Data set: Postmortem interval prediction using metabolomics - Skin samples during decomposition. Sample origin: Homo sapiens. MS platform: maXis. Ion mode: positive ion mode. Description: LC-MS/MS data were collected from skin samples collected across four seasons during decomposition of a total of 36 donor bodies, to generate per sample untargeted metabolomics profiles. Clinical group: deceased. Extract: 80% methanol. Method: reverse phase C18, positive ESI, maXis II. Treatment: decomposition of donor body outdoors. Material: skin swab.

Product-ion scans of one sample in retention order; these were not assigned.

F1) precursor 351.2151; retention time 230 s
strong (>30%): 109.066 125.093 127.070 151.059 197.013 201.081 226.078 253.072 273.127 287.079 333.260 333.301 334.307 349.193

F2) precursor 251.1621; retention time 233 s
strong (>30%): 119.050 127.066 161.061 217.130 233.122 233.146

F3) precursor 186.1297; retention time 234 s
strong (>30%): 145.107 163.114 186.131
medium (5-30%): 95.086 107.058 127.090 146.106 147.090 163.072 163.093 164.093 164.114 169.116 181.131

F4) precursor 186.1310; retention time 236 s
strong (>30%): 163.114 181.124 186.131
medium (5-30%): 127.096 145.091 145.108 147.092 149.133 153.134 164.112 169.086 182.126
weak (<5%): 128.057 182.104

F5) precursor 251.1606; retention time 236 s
strong (>30%): 251.162
medium (5-30%): 95.079 149.094 197.057 233.109 233.153 235.104
weak (<5%): 141.000

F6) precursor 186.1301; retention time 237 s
strong (>30%): 163.114 181.109 186.130
medium (5-30%): 95.082 99.047 127.090 143.102 145.101 149.137 163.084 164.106 164.126 167.146 169.125

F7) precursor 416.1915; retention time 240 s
strong (>30%): 149.057 189.072 211.097 293.075 363.253 399.168
medium (5-30%): 164.124 190.055 207.140 230.156 233.092 293.105 381.253 400.149

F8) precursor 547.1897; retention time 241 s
strong (>30%): 337.102 338.109
medium (5-30%): 174.089 179.063 205.092 217.111 233.076 234.077 427.323
weak (<5%): 147.071 251.086 256.150 305.143 339.108

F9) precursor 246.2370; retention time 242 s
strong (>30%): 166.106 169.116 189.118 203.183 210.161 227.177 228.232 229.146
medium (5-30%): 125.103 203.004 211.158

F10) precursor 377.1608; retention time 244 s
strong (>30%): 105.023 258.094 295.082
medium (5-30%): 191.056 198.018 209.075 215.017 228.978 249.084 277.072 309.103 313.094 313.169 314.061

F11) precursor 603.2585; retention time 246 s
strong (>30%): 365.135
medium (5-30%): 261.112 262.089 365.064 366.131
weak (<5%): 177.057 261.065 262.115 267.129 323.201 363.254 364.920 367.084 600.365

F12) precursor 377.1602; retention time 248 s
strong (>30%): 258.102 295.079
medium (5-30%): 105.032 160.992 171.026 178.998 191.057 197.012 197.081 214.997 215.023 259.093 277.072 313.097

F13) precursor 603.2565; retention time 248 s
strong (>30%): 261.111 365.134 366.140
medium (5-30%): 133.054 133.102 191.082 199.121 207.120 253.197 278.180 307.159 363.184 365.031 365.059

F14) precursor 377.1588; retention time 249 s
strong (>30%): 149.051 160.988 215.023 258.095 295.076
medium (5-30%): 101.056 184.125 207.088 241.081 260.063 277.066 313.095 361.052 375.170

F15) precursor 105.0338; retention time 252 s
strong (>30%): 105.033
medium (5-30%): 95.041

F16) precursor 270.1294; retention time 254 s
strong (>30%): 149.061
medium (5-30%): 87.033 88.048 93.066 125.103 149.042 150.065 179.069 183.139 246.994 252.051 253.112 253.168 254.117

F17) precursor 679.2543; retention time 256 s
strong (>30%): 337.105 365.136
medium (5-30%): 132.091 141.082 163.084 177.095 237.155 255.165 337.050 338.106 361.187 365.060 366.138 438.190

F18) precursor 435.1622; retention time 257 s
strong (>30%): 171.097 227.132 235.133 245.137 295.149 317.126 377.160 415.213 416.222 433.252
medium (5-30%): 175.111 189.114 236.135 317.104

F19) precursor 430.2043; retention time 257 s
strong (>30%): 149.062 158.066 175.112 189.116 203.087 227.065 233.104 235.130 245.138 263.076 295.154 355.171 415.202 415.245

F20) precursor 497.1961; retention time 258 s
strong (>30%): 259.091 261.106
medium (5-30%): 127.112 245.130 260.097 262.111 340.129 357.229 377.159 437.176 494.504 494.569 495.576 497.202

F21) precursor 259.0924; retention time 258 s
strong (>30%): 259.093
weak (<5%): 95.095 105.038 105.073 139.034 161.136 162.098 167.045 197.011 203.030 225.096 240.115 241.117 257.247

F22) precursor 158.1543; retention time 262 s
strong (>30%): 158.152
medium (5-30%): 103.087

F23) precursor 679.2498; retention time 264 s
strong (>30%): 337.104 365.133 366.138
medium (5-30%): 164.053 338.097 338.111 339.090 349.196 351.140 351.216 353.204 365.063 365.090 497.956

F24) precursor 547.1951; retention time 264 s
strong (>30%): 337.102
medium (5-30%): 149.038 231.048 233.072 291.163 297.077 306.140 338.102 373.214
weak (<5%): 166.082 194.069 205.084 209.154 337.016

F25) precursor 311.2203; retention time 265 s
strong (>30%): 293.202 294.219 311.217
medium (5-30%): 125.097 133.105 155.106 161.097 163.068 195.136 197.131 249.184 273.184 275.173 293.153

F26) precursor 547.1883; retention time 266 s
strong (>30%): 337.103
medium (5-30%): 233.078 306.104 337.039 338.099
weak (<5%): 95.050 125.037 133.085 165.052 193.009 285.080 309.178 323.150 337.166

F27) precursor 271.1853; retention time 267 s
strong (>30%): 271.189
medium (5-30%): 93.077 163.064 183.032 211.071 213.026 252.164 253.106
weak (<5%): 235.175

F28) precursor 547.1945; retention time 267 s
strong (>30%): 337.104
medium (5-30%): 165.012 233.076 277.094 287.220 305.091 307.181 323.054 338.111 341.269 403.186 509.241 515.350 545.389

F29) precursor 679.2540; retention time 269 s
strong (>30%): 337.102 365.135
medium (5-30%): 173.096 177.107 338.108 351.216 365.052 366.113 366.140 367.117
weak (<5%): 244.146 287.060 303.162 332.104

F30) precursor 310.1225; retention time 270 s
strong (>30%): 100.024 166.956 254.059 310.121
medium (5-30%): 116.020 118.036 184.966 197.992 223.016 253.084 279.077 293.222
weak (<5%): 191.108 222.939

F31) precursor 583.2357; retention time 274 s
strong (>30%): 583.238
medium (5-30%): 183.136 189.089 206.088 283.133 309.227 343.147 375.167 403.173 463.190 523.188 580.364 581.256 581.304

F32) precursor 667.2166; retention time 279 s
strong (>30%): 337.103 353.103
medium (5-30%): 107.053 193.090 267.144 337.056 338.108 349.183 352.970 353.034 354.099 354.190 440.313 638.049

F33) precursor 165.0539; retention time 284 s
strong (>30%): 165.057
medium (5-30%): 95.084 105.033 106.040 121.039

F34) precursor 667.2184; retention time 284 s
strong (>30%): 337.107 353.100
medium (5-30%): 169.099 227.146 335.207 338.100 338.217 344.122 351.209 354.104 369.167 489.215 527.263 609.263

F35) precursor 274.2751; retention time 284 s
strong (>30%): 95.074 107.071 149.049 184.066 187.123 201.082 213.253 223.178 241.120

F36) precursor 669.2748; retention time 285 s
strong (>30%): 669.273
medium (5-30%): 157.105 212.091 227.140 337.085 337.111 353.100 430.165 467.243 549.208 549.235 609.200 609.269 610.272

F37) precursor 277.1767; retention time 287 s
strong (>30%): 277.173
medium (5-30%): 105.039 109.105 125.064 135.119 163.154 173.092 173.124 191.142 221.171 259.219 261.221 262.125 275.258

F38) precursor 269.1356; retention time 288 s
strong (>30%): 85.065 139.102 158.919 159.111 165.134 209.183 229.106 229.190 229.215 237.082 250.151 251.173 251.218 252.194

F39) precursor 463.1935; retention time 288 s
strong (>30%): 463.195
medium (5-30%): 203.103 205.134 209.116 225.108 261.093 347.113 353.210 461.206
weak (<5%): 152.038 181.061 234.160 294.240 409.219

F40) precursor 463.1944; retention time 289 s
strong (>30%): 125.102 143.103 219.090 233.078 243.076 251.040 290.213 306.094 347.107 408.031 427.206 447.305 461.156
medium (5-30%): 113.066

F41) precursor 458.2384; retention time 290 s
strong (>30%): 149.058 163.077 227.130 307.120 441.196
medium (5-30%): 117.095 127.074 164.074 173.085 261.118 295.180 437.325 442.218 443.243

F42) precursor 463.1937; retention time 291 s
strong (>30%): 463.191
medium (5-30%): 81.061 99.052 243.084 255.192 260.132 261.102 273.099 291.116 291.160 331.171 403.080 460.364 461.273

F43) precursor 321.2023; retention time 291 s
strong (>30%): 321.202
medium (5-30%): 125.029 143.080 177.012 197.122 201.107 245.114 259.027 277.218 284.194 285.066 285.184 288.202 319.199

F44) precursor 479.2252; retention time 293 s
strong (>30%): 233.077 270.137
medium (5-30%): 89.056 222.094 223.130 224.966 234.079 234.152 269.119 273.178 317.072 365.186 447.279 477.295

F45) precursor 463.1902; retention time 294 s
strong (>30%): 463.189
medium (5-30%): 93.065 105.031 124.120 209.117 231.052 241.133 279.217 281.212 284.193 322.963 385.193 387.186 461.250

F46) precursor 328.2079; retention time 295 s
strong (>30%): 111.080 149.062 199.112 265.213 275.200
medium (5-30%): 125.060 157.092 253.025 285.196 286.262 291.139 309.105 311.152 311.227

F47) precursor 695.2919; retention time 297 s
strong (>30%): 175.101 184.114 211.078 335.085 351.188 351.212 353.169 355.295 395.165 395.243 635.251 635.298 679.405 693.515

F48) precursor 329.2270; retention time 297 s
strong (>30%): 149.058
medium (5-30%): 91.052 125.097 147.049 148.041 149.031 211.211 239.181 293.159 293.199 295.216 296.170 296.243 311.184

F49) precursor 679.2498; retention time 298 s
strong (>30%): 337.101 365.136 366.137
medium (5-30%): 164.083 167.081 338.105 351.208 367.130
weak (<5%): 93.074 183.147 337.027 393.148 502.906 659.448

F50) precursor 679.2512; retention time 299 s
strong (>30%): 337.102 365.134
medium (5-30%): 181.128 338.094 365.068 366.086 366.132 465.266 677.418
weak (<5%): 267.011 291.194 367.139 429.238 661.248

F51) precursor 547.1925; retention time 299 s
strong (>30%): 337.106
medium (5-30%): 115.070 187.090 229.074 233.070 234.083 234.104 251.169 303.140 306.139 323.146 338.106 355.117 545.267

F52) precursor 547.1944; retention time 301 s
strong (>30%): 233.078 337.105
medium (5-30%): 209.114 233.050 234.074 262.096 284.274 307.090 308.090 338.081 338.112 509.271 531.288 545.349

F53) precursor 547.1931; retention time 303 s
strong (>30%): 337.101
medium (5-30%): 107.074 189.106 217.127 233.083 303.108 307.084 336.235 338.109 371.237 387.198 387.242 511.325 529.322

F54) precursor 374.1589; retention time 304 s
strong (>30%): 147.018 147.047 211.097
medium (5-30%): 105.022 105.038 123.045 149.031 149.061 217.141 231.076 233.108 290.154 301.089 372.321

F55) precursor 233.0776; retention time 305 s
strong (>30%): 233.078
weak (<5%): 102.039

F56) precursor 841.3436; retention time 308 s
strong (>30%): 841.336
medium (5-30%): 170.102 181.095 190.082 235.151 279.177 339.196 450.296 481.224 661.282 721.339 781.331 782.287 782.330

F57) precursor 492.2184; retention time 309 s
strong (>30%): 117.093 163.072 164.071
medium (5-30%): 93.062 95.088 137.101 149.021 149.093 161.074 237.071 315.091 330.240 333.168 370.146

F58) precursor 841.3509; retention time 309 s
strong (>30%): 841.344
medium (5-30%): 157.066 159.086 183.075 225.056 259.169 275.160 357.201 661.255 661.291 721.314 781.316 782.309 837.402

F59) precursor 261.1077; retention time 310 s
strong (>30%): 261.106
medium (5-30%): 227.157
weak (<5%): 175.125 202.085 207.166 215.000 228.163 229.066

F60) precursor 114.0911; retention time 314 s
strong (>30%): 114.043 114.092
weak (<5%): 114.143

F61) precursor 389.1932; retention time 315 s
strong (>30%): 93.073 109.051 109.108 111.075 136.924 149.052 155.035 163.074 317.156 341.127 359.145 387.216 387.268 389.193

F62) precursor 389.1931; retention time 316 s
strong (>30%): 341.118 389.193
medium (5-30%): 105.036 111.082 119.083 125.027 149.058 159.099 200.154 217.067 233.080 313.167 365.147 387.267

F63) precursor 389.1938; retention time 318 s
strong (>30%): 389.193
medium (5-30%): 93.075 111.081 127.155 149.024 155.818 167.036 197.082 211.204 285.115 341.135 359.132 372.258 387.230

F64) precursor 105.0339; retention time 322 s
strong (>30%): 105.035
medium (5-30%): 104.079

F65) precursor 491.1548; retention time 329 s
strong (>30%): 105.035 149.055 285.069 334.069 334.095 475.108
medium (5-30%): 197.013 263.198 267.050 268.054 332.118 337.106 371.068 476.055

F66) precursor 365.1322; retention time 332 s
strong (>30%): 365.131
medium (5-30%): 107.087 149.045 163.077 169.103 197.059 202.080 227.181 234.082 235.210 243.098 245.188 363.170 363.294

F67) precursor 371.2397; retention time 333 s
strong (>30%): 93.066 111.084 124.119 127.105 149.051 189.075 189.111 199.126 201.111 205.117 277.166 317.261 333.229 355.358

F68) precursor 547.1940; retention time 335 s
strong (>30%): 337.103
medium (5-30%): 233.074 234.068 338.107 339.097 393.237 545.180 545.262 545.305
weak (<5%): 107.085 149.051 305.098 337.228 545.367

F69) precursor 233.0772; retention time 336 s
strong (>30%): 233.075
medium (5-30%): 121.019
weak (<5%): 164.957 199.133 214.991 217.108

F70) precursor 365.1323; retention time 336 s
strong (>30%): 365.132
medium (5-30%): 101.063 105.060 176.081 188.030 199.071 208.176 219.022 243.078 247.128 295.129 313.223 338.186 347.248

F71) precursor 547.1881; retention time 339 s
strong (>30%): 337.102
medium (5-30%): 235.076 338.083 338.108
weak (<5%): 99.074 153.099 233.116 251.169 305.137 370.183 509.274 545.174 545.308 545.337

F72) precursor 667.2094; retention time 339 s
strong (>30%): 337.106
medium (5-30%): 119.085 149.086 171.108 224.173 253.045 336.184 338.107 339.094 353.155 427.253 511.177 665.402 665.434

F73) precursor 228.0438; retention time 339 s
strong (>30%): 95.088 97.105 99.009 100.012 106.044 117.014 149.021 149.056 153.092 155.073 191.143 211.095
medium (5-30%): 150.063 167.103

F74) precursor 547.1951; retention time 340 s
strong (>30%): 337.101
medium (5-30%): 233.081 338.109 339.109 545.176
weak (<5%): 233.113 257.129 301.209 305.138 317.167 321.241 335.205 337.029 545.369

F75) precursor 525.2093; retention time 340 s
strong (>30%): 525.207
medium (5-30%): 95.076 109.104 149.066 181.114 193.120 261.107 305.097 307.244 337.095 522.522 522.609 523.310 523.624

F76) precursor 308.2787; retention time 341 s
strong (>30%): 151.097 291.253 292.252
medium (5-30%): 99.081 152.075 152.097 163.072 167.149 175.150 197.053 211.134 279.259 292.220 295.203

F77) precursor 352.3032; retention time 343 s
strong (>30%): 335.282
medium (5-30%): 121.061 133.085 151.095 173.152 177.105 185.191 195.125 209.116 213.211 221.148 313.192 331.308 336.283

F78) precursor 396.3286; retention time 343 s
strong (>30%): 379.294 380.297
medium (5-30%): 109.100 125.095 177.098 239.118 239.149 245.042 245.080 261.104 335.216 339.103 363.247 396.333

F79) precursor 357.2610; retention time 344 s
strong (>30%): 357.259
medium (5-30%): 149.064 163.045 163.075 177.089 187.047
weak (<5%): 105.021 175.141 189.110 195.131 239.170 277.214 323.088 355.282

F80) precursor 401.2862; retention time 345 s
strong (>30%): 401.286
medium (5-30%): 163.053 245.191 283.229
weak (<5%): 161.133 179.093 205.105 233.079 239.123 267.117 271.073 303.163 345.131 399.406

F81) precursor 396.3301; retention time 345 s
strong (>30%): 239.157 379.302 380.306 396.329
medium (5-30%): 133.091 149.062 163.077 197.004 231.054 239.120 269.072 277.189 377.220 379.226

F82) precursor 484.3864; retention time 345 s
strong (>30%): 177.109 311.204 327.185 467.303 467.353
medium (5-30%): 89.062 121.109 147.096 155.097 211.031 233.072 280.263 467.256 468.356

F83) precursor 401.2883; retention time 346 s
strong (>30%): 149.060 177.048 267.163 399.195 399.280
medium (5-30%): 99.078 101.046 176.050 211.172 269.024 297.143 325.236 338.026 399.074

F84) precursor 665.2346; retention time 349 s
strong (>30%): 337.104 351.121
medium (5-30%): 182.050 276.175 289.103 311.196 337.057 338.063 351.086 352.118 352.219 409.200 417.258 590.267

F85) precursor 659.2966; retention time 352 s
strong (>30%): 345.174
medium (5-30%): 117.069 181.051 193.073 233.036 261.056 337.097 338.106 346.182 347.197 348.204 365.122 425.320 437.702

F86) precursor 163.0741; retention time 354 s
strong (>30%): 163.077
medium (5-30%): 105.036

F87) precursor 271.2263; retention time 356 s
strong (>30%): 97.092 135.119 153.129 165.109 207.206 225.214 235.093 235.211
medium (5-30%): 163.133 179.134

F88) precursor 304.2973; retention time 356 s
strong (>30%): 304.296
medium (5-30%): 91.062 163.064 212.234 213.243 217.181
weak (<5%): 99.034 269.234

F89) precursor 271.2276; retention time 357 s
strong (>30%): 99.085 149.050 161.129 165.129 179.146 225.216 235.174
medium (5-30%): 135.113

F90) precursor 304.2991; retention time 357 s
strong (>30%): 92.061 162.981 212.231 213.233 249.230
medium (5-30%): 207.130 231.205 284.338

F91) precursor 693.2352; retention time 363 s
strong (>30%): 337.106 379.113
medium (5-30%): 133.068 133.085 229.055 263.241 305.274 324.086 353.195 365.138 366.164 379.024 380.116 381.218
